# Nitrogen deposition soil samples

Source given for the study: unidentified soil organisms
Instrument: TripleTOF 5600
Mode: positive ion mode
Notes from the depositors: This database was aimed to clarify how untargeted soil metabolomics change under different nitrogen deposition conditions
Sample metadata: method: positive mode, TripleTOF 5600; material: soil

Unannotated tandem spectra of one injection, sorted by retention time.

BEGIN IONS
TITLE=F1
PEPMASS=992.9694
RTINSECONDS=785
381.3847 4
645.6281 42
663.6448 6
929.9138 8
947.9077 100
992.9728 5
END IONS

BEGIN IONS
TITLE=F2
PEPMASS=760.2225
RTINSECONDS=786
384.3274 31
401.3523 27
665.5981 100
683.6064 18
701.6172 52
END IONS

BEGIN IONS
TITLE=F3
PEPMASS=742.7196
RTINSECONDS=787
384.3313 14
386.3352 66
401.3364 23
403.3560 15
414.3672 51
431.3908 13
646.6257 12
647.6302 68
665.5942 20
683.6044 15
683.6552 35
697.6483 83
697.6837 16
742.7159 100
END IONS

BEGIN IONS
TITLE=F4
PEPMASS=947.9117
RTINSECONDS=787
381.3849 10
645.6277 69
647.6395 5
663.6413 10
929.8962 11
929.9467 3
947.9086 100
END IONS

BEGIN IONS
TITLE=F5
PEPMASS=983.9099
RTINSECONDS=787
384.3251 19
401.3509 29
505.0980 4
645.6245 10
665.6022 100
683.6058 9
947.8450 8
965.8567 23
END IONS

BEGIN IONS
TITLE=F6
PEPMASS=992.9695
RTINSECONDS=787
645.6278 45
663.6436 12
929.8975 8
947.9074 100
END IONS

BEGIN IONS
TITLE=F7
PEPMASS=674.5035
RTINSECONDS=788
105.0705 5
358.3019 27
358.3197 9
375.3368 24
384.3196 25
401.3278 6
401.3455 12
401.3644 5
639.5748 100
639.6092 4
657.5703 16
657.5958 17
657.6146 6
674.4991 22
END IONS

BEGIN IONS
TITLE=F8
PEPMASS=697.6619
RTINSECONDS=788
105.0710 12
386.3473 50
397.3826 4
403.3705 28
414.3740 61
431.3973 24
620.6244 23
638.6353 4
638.6567 4
643.6018 4
643.6566 4
661.6317 18
679.6331 4
697.6523 100
END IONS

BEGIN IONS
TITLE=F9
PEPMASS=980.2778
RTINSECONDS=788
147.0659 3
207.0325 3
221.0855 8
281.0514 18
295.1078 2
341.0176 10
355.0709 16
369.1238 2
415.0419 4
429.0876 24
503.1046 17
969.8615 3
969.8843 2
980.2774 100
END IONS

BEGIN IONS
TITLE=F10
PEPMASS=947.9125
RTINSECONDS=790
364.3601 4
381.3862 10
645.6273 68
647.6423 7
663.6374 14
929.9077 9
947.9072 100
END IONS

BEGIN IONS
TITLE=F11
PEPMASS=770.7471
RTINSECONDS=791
74.0989 27
102.1268 32
364.3534 7
411.4344 4
681.6656 28
693.6376 24
702.6078 38
770.7375 100
END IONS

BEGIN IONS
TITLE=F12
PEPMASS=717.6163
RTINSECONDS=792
384.3259 100
401.3534 62
640.5734 65
640.6008 28
663.5770 39
664.5706 35
665.5905 66
665.6122 74
668.6403 23
681.5776 49
681.6008 29
699.6117 49
700.6121 26
701.6224 38
END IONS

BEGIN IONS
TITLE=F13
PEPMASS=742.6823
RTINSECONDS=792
384.3215 15
386.3365 40
401.3507 32
403.3669 38
414.3698 54
431.3867 16
647.6326 100
665.5881 26
665.6118 24
683.6240 47
683.6443 23
683.6738 17
697.6456 42
697.6784 50
END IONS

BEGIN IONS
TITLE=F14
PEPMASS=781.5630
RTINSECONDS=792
395.1829 5
645.6351 4
646.6166 16
646.6429 11
664.6416 5
682.6509 15
707.6169 5
723.6034 100
END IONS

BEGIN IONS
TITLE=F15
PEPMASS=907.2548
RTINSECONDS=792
221.0935 50
222.0788 11
282.0603 50
355.0570 38
355.0723 42
355.0907 14
356.0815 14
382.3778 22
415.0301 23
429.0865 73
429.1007 15
430.0807 100
723.5815 20
END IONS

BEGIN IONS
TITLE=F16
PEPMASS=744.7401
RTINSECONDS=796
384.3267 19
386.3404 30
401.3505 14
403.3665 13
667.6111 100
668.6141 4
685.6197 37
END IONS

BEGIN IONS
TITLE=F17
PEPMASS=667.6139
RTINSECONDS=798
105.0700 15
365.3661 6
381.3792 11
382.3931 11
383.4029 11
384.3228 26
385.3294 6
386.3430 29
401.3459 22
403.3610 21
649.6081 7
649.6209 8
649.6520 100
667.6184 64
END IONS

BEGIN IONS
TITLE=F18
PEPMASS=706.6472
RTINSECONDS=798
89.0611 8
173.0762 17
386.3476 9
404.3658 13
622.2712 11
647.6518 100
671.6312 34
END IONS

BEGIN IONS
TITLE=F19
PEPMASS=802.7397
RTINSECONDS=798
102.1278 100
385.3285 11
401.3470 22
402.3577 13
403.3546 11
666.5798 30
666.6007 21
667.6005 74
667.6390 11
683.6246 25
685.6218 22
701.6130 22
702.6162 12
703.6212 47
END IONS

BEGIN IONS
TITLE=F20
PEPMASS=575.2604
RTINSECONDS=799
71.0867 1
100.1160 4
101.1107 2
195.0371 11
335.1291 2
367.1168 3
395.1807 2
402.1393 1
515.2174 4
575.2606 100
END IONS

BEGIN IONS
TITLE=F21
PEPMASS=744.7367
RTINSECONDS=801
384.3263 19
386.3412 30
401.3512 15
403.3666 13
667.6104 100
685.6193 39
END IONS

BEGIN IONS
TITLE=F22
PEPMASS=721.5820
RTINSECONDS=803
384.3260 4
385.3304 7
386.3368 8
387.3378 6
402.3546 9
403.3554 10
404.3621 5
666.5902 7
668.6039 56
686.6134 10
686.6329 4
704.6278 31
704.6600 6
721.5840 100
END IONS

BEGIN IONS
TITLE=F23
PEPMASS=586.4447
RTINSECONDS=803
45.0368 7
85.1051 7
89.0619 19
107.0508 7
117.0911 6
121.0642 6
133.0654 12
133.0849 26
163.0771 11
195.0386 14
251.1119 8
304.2689 7
569.4277 46
586.4501 100
END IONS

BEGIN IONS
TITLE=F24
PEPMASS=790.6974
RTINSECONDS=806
122.0918 8
384.3185 32
401.3598 15
665.5928 100
667.5919 14
683.5925 32
701.5801 7
701.6329 22
701.6602 14
723.5929 7
723.6119 11
773.3586 15
773.3979 19
790.6947 44
END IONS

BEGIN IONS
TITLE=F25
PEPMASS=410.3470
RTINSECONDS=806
45.0345 12
80.0518 24
85.0997 24
87.0446 4
89.0623 45
101.0630 4
115.0825 38
133.0654 20
133.0859 30
239.1576 27
393.3296 100
END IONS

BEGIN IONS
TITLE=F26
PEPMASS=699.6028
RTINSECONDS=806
145.1034 4
382.3133 28
384.3301 48
399.3386 53
401.3550 42
663.5931 100
681.6054 37
699.6124 28
END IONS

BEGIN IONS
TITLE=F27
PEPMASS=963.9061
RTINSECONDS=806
381.3848 11
645.6353 100
663.6282 7
663.6474 18
END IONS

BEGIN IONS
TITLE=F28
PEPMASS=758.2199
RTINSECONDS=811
74.0982 49
221.0856 31
281.0479 58
341.0193 67
355.0700 36
401.3506 38
429.0848 33
429.1050 20
503.1069 71
667.6315 82
685.6249 25
695.6328 50
695.6545 100
723.6847 26
END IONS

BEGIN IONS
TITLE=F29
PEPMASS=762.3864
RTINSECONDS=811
373.1955 13
384.3281 15
385.3408 27
386.3326 12
401.3601 33
402.3736 14
666.6077 16
667.6077 100
685.6038 31
703.5946 13
703.6265 38
703.6624 18
745.3670 25
745.4196 16
END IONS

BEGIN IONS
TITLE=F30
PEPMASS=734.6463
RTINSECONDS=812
384.3282 25
386.3229 17
401.3496 25
663.5721 25
663.5927 18
667.5914 21
681.5894 100
699.6086 23
703.6260 40
717.3472 40
717.5987 36
717.6362 23
717.6569 30
734.6499 23
END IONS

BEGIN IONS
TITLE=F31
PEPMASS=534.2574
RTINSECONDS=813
60.0830 34
111.0465 11
155.0680 22
173.0793 66
345.1477 5
517.2213 100
517.2548 15
END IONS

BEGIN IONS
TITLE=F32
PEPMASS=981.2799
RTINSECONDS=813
221.0858 14
281.0486 26
282.0514 21
341.0135 7
341.0311 2
355.0686 12
429.1026 23
430.0978 39
503.1098 3
665.5958 15
981.2664 100
END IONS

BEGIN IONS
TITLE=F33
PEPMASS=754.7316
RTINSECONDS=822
74.0983 7
364.3534 6
381.3781 20
645.6251 94
645.6635 8
647.6557 5
663.6373 22
663.6573 10
663.6961 4
681.6541 100
709.6736 5
754.7227 11
END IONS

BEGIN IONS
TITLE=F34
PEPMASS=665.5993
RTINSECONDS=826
100.1126 5
366.3746 5
381.3860 23
383.3999 20
384.3262 5
647.6440 100
END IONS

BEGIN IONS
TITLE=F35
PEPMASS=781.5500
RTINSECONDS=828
645.6235 4
646.6329 17
682.6528 16
723.6006 100
781.5575 17
END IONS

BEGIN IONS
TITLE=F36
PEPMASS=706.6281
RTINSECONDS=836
671.6065 100
END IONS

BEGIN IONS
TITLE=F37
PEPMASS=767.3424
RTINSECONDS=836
395.1741 56
706.6334 11
707.5909 5
707.6529 4
767.3533 100
END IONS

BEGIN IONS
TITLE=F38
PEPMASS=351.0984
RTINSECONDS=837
117.1054 4
351.0971 100
END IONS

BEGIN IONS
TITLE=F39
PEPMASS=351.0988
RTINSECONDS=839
351.0769 4
351.1012 100
351.1201 18
351.1768 33
351.2154 7
351.2472 7
END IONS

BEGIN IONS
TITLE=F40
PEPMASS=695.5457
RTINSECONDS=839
650.6370 100
677.6516 57
677.6865 34
END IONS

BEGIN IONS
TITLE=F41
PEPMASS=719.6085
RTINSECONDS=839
384.3252 17
385.3307 26
401.3517 15
402.3548 21
666.5984 100
684.6093 22
702.6194 49
719.6065 32
END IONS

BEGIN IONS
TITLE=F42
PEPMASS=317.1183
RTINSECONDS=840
317.1196 100
317.1884 83
END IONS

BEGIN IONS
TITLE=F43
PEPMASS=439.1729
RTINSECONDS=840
80.0532 16
91.0552 1
92.0635 7
94.0671 2
107.0507 1
107.9682 4
134.0713 6
141.0927 1
161.0614 5
163.0744 4
276.2305 8
360.3247 19
371.1595 6
439.1746 100
END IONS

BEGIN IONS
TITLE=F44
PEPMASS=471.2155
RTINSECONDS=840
45.0364 10
80.0535 18
80.9495 18
133.0836 11
177.1109 13
335.1199 100
413.1819 56
END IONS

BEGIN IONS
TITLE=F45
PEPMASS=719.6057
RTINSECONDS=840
384.3232 13
385.3272 26
401.3568 15
402.3550 21
666.5992 100
684.5751 5
684.6134 12
702.6180 56
719.6082 94
END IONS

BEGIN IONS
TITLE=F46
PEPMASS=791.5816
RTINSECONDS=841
723.6024 100
723.6433 7
739.5728 49
END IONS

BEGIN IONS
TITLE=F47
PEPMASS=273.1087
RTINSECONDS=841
146.9089 100
END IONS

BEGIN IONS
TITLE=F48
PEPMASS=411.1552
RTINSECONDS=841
71.0890 1
80.9474 2
87.0427 1
133.0957 2
217.0153 6
217.1005 1
353.1353 8
411.1495 100
END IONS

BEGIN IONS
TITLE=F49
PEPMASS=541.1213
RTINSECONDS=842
75.0481 1
148.0665 2
282.0440 3
283.0475 3
284.0505 5
286.0559 2
420.0213 4
420.3282 2
420.3499 4
456.1334 2
456.2486 3
462.3834 9
469.3392 1
541.1195 100
END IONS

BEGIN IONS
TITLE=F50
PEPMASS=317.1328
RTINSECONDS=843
86.0945 100
END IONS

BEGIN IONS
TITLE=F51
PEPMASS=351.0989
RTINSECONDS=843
351.0737 14
351.1004 100
351.1399 14
351.1491 23
351.2418 9
351.2683 18
END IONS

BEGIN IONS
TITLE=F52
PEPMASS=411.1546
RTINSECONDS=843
80.0498 5
89.0599 3
217.0150 6
353.1339 5
394.3243 6
411.1490 100
END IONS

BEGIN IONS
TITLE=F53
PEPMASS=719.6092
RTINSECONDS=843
384.3270 19
385.3322 32
401.3509 16
402.3569 24
666.6007 100
684.5765 7
684.6160 24
702.6219 44
719.6026 48
END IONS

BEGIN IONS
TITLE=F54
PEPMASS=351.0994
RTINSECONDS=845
101.0595 11
117.0992 3
164.9218 13
351.0964 100
END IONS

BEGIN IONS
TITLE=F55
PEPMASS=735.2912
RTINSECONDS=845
346.1578 1
413.1801 2
667.2915 3
682.6058 10
718.3252 10
735.2935 100
END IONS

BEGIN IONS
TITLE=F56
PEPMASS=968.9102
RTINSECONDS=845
384.3226 12
386.3426 11
401.3491 10
403.3639 11
665.5856 5
666.5917 5
667.6115 100
668.6299 9
951.8789 90
END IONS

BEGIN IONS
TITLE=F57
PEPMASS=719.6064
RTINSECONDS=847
384.3250 14
385.3285 22
401.3510 13
402.3538 18
666.5980 100
684.6024 21
702.6169 45
719.6046 59
END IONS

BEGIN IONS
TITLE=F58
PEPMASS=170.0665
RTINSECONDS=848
66.0205 13
68.9837 100
86.9933 30
110.0090 15
END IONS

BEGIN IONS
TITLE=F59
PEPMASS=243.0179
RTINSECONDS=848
84.9605 98
96.9397 21
101.9504 30
108.9624 100
114.9575 18
126.9691 16
138.9733 44
140.9638 26
141.9374 17
156.8900 62
160.9888 18
182.9641 58
184.8845 29
185.0698 21
END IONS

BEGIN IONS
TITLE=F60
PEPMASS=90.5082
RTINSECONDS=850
41.0280 5
49.9871 5
56.9660 6
57.9359 100
83.9372 18
84.9453 6
85.9391 4
END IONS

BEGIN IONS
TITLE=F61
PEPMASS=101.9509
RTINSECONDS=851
41.0430 14
42.0371 12
43.0215 22
55.9589 100
58.0663 4
60.0462 9
71.9525 48
74.0992 8
101.9482 13
END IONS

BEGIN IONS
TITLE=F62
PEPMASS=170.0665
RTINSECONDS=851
56.9698 6
66.0205 15
67.9350 4
68.9841 100
70.9581 4
71.9519 5
72.9402 6
84.9627 17
86.9940 39
87.9713 11
96.9383 12
110.0108 22
129.0379 6
END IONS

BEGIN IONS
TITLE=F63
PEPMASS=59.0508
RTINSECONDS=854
41.0437 12
42.0146 11
43.0207 100
44.0294 8
END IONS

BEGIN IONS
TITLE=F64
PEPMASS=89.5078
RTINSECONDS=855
43.0217 4
55.9363 24
71.9312 5
72.9380 15
81.9387 100
82.9395 4
82.9976 5
END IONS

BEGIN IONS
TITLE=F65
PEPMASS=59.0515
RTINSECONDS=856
41.0430 20
42.0120 7
42.0190 7
43.0214 100
44.0291 4
59.0527 17
END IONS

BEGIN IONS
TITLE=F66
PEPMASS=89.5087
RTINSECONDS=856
43.0212 4
55.9369 30
72.9387 10
81.9388 100
END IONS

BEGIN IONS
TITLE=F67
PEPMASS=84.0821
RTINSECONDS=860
41.0427 28
42.0374 100
43.0576 15
57.9371 12
END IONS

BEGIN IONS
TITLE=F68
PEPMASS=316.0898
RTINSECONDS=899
55.9384 5
80.0507 31
84.9592 29
140.9037 33
211.9513 31
214.9150 31
233.8622 22
248.9906 100
251.8298 34
265.0243 46
274.9676 35
281.0446 94
END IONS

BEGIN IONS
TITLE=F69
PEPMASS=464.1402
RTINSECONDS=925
73.0483 30
147.0686 23
149.0717 19
207.0365 28
223.0661 55
341.0038 14
341.0109 28
341.0308 28
342.0148 14
343.0161 100
343.0447 50
429.0837 80
431.0955 68
447.1111 33
END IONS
